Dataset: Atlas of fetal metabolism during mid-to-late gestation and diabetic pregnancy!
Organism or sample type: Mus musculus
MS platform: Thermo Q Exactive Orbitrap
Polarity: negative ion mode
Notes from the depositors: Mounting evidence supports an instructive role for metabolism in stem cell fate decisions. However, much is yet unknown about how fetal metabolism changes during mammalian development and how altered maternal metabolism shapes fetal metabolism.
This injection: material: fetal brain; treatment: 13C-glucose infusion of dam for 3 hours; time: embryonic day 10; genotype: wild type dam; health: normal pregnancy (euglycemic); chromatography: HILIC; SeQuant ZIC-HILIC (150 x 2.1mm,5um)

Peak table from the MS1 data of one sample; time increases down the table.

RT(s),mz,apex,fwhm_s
1369,116.9272,2.4e5,24
1369,194.9049,2.3e5,24
1369,182.9376,6.8e4,55
1369,312.0106,4.2e4,41
1369,195.9049,3.1e4,24
1369,117.9273,2.4e4,27
1369,264.1601,1.7e4,30
1369,377.9823,1.7e4,34
1369,143.9143,1.5e4,17
1369,192.9104,1.1e4,20
1369,311.2949,1.0e4,63
1372,328.9245,2.1e5,281
1372,325.1836,2.0e5,24
1372,314.8856,9.8e4,296
1372,182.8959,7.9e4,34
1372,339.1991,5.1e4,24
1372,221.1539,4.6e4,24
1372,332.8957,4.1e4,292
1372,414.8445,3.8e4,30
1372,336.8678,2.8e4,37
1372,272.0183,2.7e4,62
1372,235.1331,1.8e4,24
1372,498.8274,1.5e4,31
1372,372.9140,1.2e4,174
1372,355.8774,9.4e3,282
1375,311.1682,2.3e5,24
1375,406.9015,1.6e5,27
1375,235.1207,1.1e5,24
1375,297.1524,8.5e4,24
1375,292.1915,5.7e4,24
1375,392.8627,4.9e4,30
1375,265.1476,4.5e4,20
1375,276.1964,2.4e4,20
1375,291.1997,2.2e4,20
1375,248.0795,2.1e4,20
1375,499.1487,2.1e4,20
1375,253.1441,2.0e4,27
1375,207.0112,2.0e4,24
1375,207.1382,1.7e4,20
1375,315.8849,1.6e4,30
1375,520.8079,1.5e4,20
1375,94.9824,1.4e4,37
1375,436.8258,1.4e4,27
1375,155.9457,1.3e4,31
1375,234.1493,1.2e4,20
1375,257.2389,1.2e4,24
1375,525.9724,1.1e4,41
1375,288.2540,1.0e4,14
1375,110.9987,1.0e4,14
1375,172.9916,9.7e3,70
1375,199.0064,9.4e3,13
1379,154.9461,1.3e5,27
1379,232.9240,1.1e5,31
1379,173.9564,9.5e4,34
1379,189.1306,4.6e4,24
1379,134.9718,4.2e4,52
1379,490.8730,3.2e4,20
1379,272.8829,3.2e4,24
1379,208.9338,3.2e4,45
1379,194.9391,3.0e4,70
1379,492.8713,2.3e4,20
1379,148.9512,2.1e4,20
1379,485.1329,2.0e4,24
1379,277.1839,1.7e4,17
1379,156.9538,1.6e4,34
1379,484.8786,1.6e4,31
1379,308.0570,1.4e4,65
1379,488.8763,1.4e4,24
1379,388.8908,1.4e4,34
1379,248.1651,1.3e4,20
1379,236.1650,1.3e4,17
1379,361.2592,1.2e4,24
1379,166.0605,1.1e4,174
1379,494.8668,9.8e3,17
1379,430.8714,9.4e3,17
1382,235.1809,9.9e4,24
1382,174.9536,6.6e4,30
1382,184.9368,3.7e4,20
1382,184.9518,2.3e4,27
1382,247.1811,2.3e4,20
1382,310.9016,2.2e4,31
1382,278.1868,2.1e4,20
1382,160.0756,2.0e4,17
1382,133.0644,1.8e4,20
1382,233.9236,1.7e4,38
1382,226.1804,1.5e4,41
1382,178.8421,1.3e4,13
1382,420.8537,1.2e4,52
1382,195.1018,1.2e4,20
1382,133.9904,1.1e4,20
1382,510.8746,1.1e4,45
1382,174.9459,1.1e4,84
1382,234.9209,1.1e4,20
1382,329.2876,9.9e3,20
1382,496.8362,9.4e3,45
1386,235.9529,5.9e4,45
1386,205.1588,5.1e4,20
1386,248.9727,4.5e4,17
1386,105.9346,2.9e4,41
1386,158.9104,2.6e4,28
1386,160.9103,2.6e4,24
1386,167.1178,1.9e4,31
1386,176.8424,1.5e4,14
1386,210.9308,1.5e4,34
1386,219.2092,1.2e4,60
1386,107.9328,1.1e4,35
1386,133.0129,9.7e3,164
1386,167.0813,9.7e3,78
1389,191.0186,4.0e4,63
1389,182.9301,4.0e4,91
1389,343.0627,3.5e4,67
1389,123.9007,2.7e4,63
1389,313.9306,1.4e4,45
1389,127.9468,1.4e4,59
1389,163.1115,1.4e4,24
1389,219.2606,1.1e4,52
1389,183.0804,1.0e4,14
1389,125.8989,9.4e3,60
1392,411.0889,6.1e4,67
1392,120.0441,3.4e4,28
1396,182.8987,1.1e5,24
1396,139.0057,3.1e4,38
1396,219.0879,9.7e3,58
1399,94.9552,2.7e4,39
1399,94.9683,2.5e4,38
1399,376.8901,9.7e3,111
1403,166.0597,1.1e4,54
1407,183.0298,9.4e4,49
1407,185.0265,3.4e4,98
1407,95.0037,2.7e4,98
1407,79.9556,1.7e4,69
1407,165.9981,1.2e4,25
1410,114.9349,4.2e4,193
1410,215.0553,1.1e4,18
1414,182.9906,1.0e5,39
1414,182.9379,7.5e4,22
1414,336.8978,6.6e4,204
1414,436.8567,1.5e4,57
1414,414.8749,1.2e4,90
1414,396.8644,1.1e4,98
1414,124.0060,1.0e4,122
1414,184.9258,1.0e4,350
1418,96.9834,2.1e4,203
1418,116.9331,2.0e4,133
1418,224.9298,1.2e4,86
1418,306.0760,1.1e4,222
1421,358.8797,3.3e4,207
1421,398.0203,1.4e4,144
1425,282.2798,1.1e4,123
1425,199.1329,1.0e4,212
1428,182.9352,1.1e5,47
1428,182.9882,1.0e5,36
1428,184.9315,3.5e4,18
1428,94.9689,3.0e4,54
1428,166.0293,2.1e4,47
1428,335.9014,1.8e4,200
1432,137.9392,2.1e5,158
1432,126.9037,1.1e4,114
1436,183.0276,1.1e5,36
1436,440.8713,2.1e4,144
1436,186.9325,2.1e4,144
1436,166.0781,1.5e4,72
1436,518.8480,9.3e3,119
1439,184.9370,5.6e4,112
1439,184.9866,3.7e4,95
1439,139.9368,3.0e4,155
1439,396.0248,3.0e4,140
1439,109.0029,1.4e4,43
1443,182.9911,1.0e5,22
1443,94.9891,2.7e4,81
1443,337.8976,1.7e4,176
1443,480.8638,1.4e4,101
1443,169.0859,1.2e4,184
1443,374.0432,9.4e3,155
1447,182.8989,9.7e4,22
1447,184.8950,3.1e4,29
1447,184.9893,2.5e4,43
1447,94.9553,2.3e4,29
1447,338.8946,1.1e4,208
1447,502.8453,1.0e4,69
1450,228.1247,1.1e4,201
1450,133.0645,1.1e4,186
1454,94.9916,6.3e4,40
1454,95.0044,2.0e4,29
1454,167.0526,1.7e4,121
1454,166.0604,1.3e4,61
1454,109.9406,1.1e4,126
1454,239.1112,1.0e4,83
1454,187.1327,9.6e3,123
1464,380.9048,3.2e4,198
1464,379.9082,1.8e4,166
1464,94.9834,1.2e4,32
1468,182.8967,1.1e5,22
1468,184.8926,3.5e4,22
1468,94.9544,2.7e4,22
1472,263.9465,9.8e3,129
1476,381.9045,1.0e4,141
1479,184.9669,6.1e4,61
1479,182.9961,3.1e4,101
1479,277.1835,1.1e4,151
